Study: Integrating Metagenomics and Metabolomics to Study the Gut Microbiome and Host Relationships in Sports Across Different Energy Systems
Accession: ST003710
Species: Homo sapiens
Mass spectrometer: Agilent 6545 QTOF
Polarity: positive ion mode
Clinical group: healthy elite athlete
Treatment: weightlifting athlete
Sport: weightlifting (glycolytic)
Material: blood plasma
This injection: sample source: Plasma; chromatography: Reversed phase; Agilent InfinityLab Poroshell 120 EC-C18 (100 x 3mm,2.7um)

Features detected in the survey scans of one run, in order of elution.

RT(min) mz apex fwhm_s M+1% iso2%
13.37 121.039 1.4e3 7 - -
13.37 690.562 1.2e3 33 - -
13.39 820.601 1.6e3 13 - -
13.39 277.217 1.2e3 25 - -
13.39 62.929 1.2e3 21 - -
13.40 786.655 7.9e3 7 - -
13.40 336.326 6.5e3 5 - -
13.40 77.941 4.6e3 49 - -
13.40 376.319 4.4e3 4 25 -
13.40 223.170 1.9e3 6 - -
13.40 805.613 1.8e3 11 - -
13.40 856.583 1.6e3 7 - -
13.42 583.324 4.7e3 7 - -
13.42 529.351 3.6e3 6 - -
13.42 431.352 1.6e3 15 - -
13.42 536.166 1.5e3 54 - -
13.42 249.186 1.5e3 8 - -
13.42 311.295 1.3e3 15 - -
13.42 825.563 1.3e3 27 - -
13.44 776.574 2.9e3 6 46 26
13.44 922.462 1.6e3 20 - -
13.44 117.935 1.4e3 16 - -
13.45 416.365 1.8e3 40 - -
13.45 860.667 1.3e3 26 - -
13.45 508.368 1.1e3 10 - -
13.47 468.441 4.1e3 5 49 -
13.47 585.375 1.3e3 118 - -
13.47 118.098 1.2e3 9 - -
13.49 219.174 2.5e3 5 - -
13.49 165.091 1.4e3 15 - -
13.49 177.128 1.2e3 12 - -
13.50 503.335 4.3e3 5 36 -
13.50 97.065 2.8e3 5 - -
13.50 716.519 1.4e3 30 - -
13.50 101.948 1.2e3 19 - -
13.50 480.337 1.2e3 21 - -
13.52 688.521 6.0e3 6 35 -
13.52 97.101 3.7e3 5 - -
13.52 157.123 3.6e3 4 - -
13.52 167.107 3.1e3 7 - -
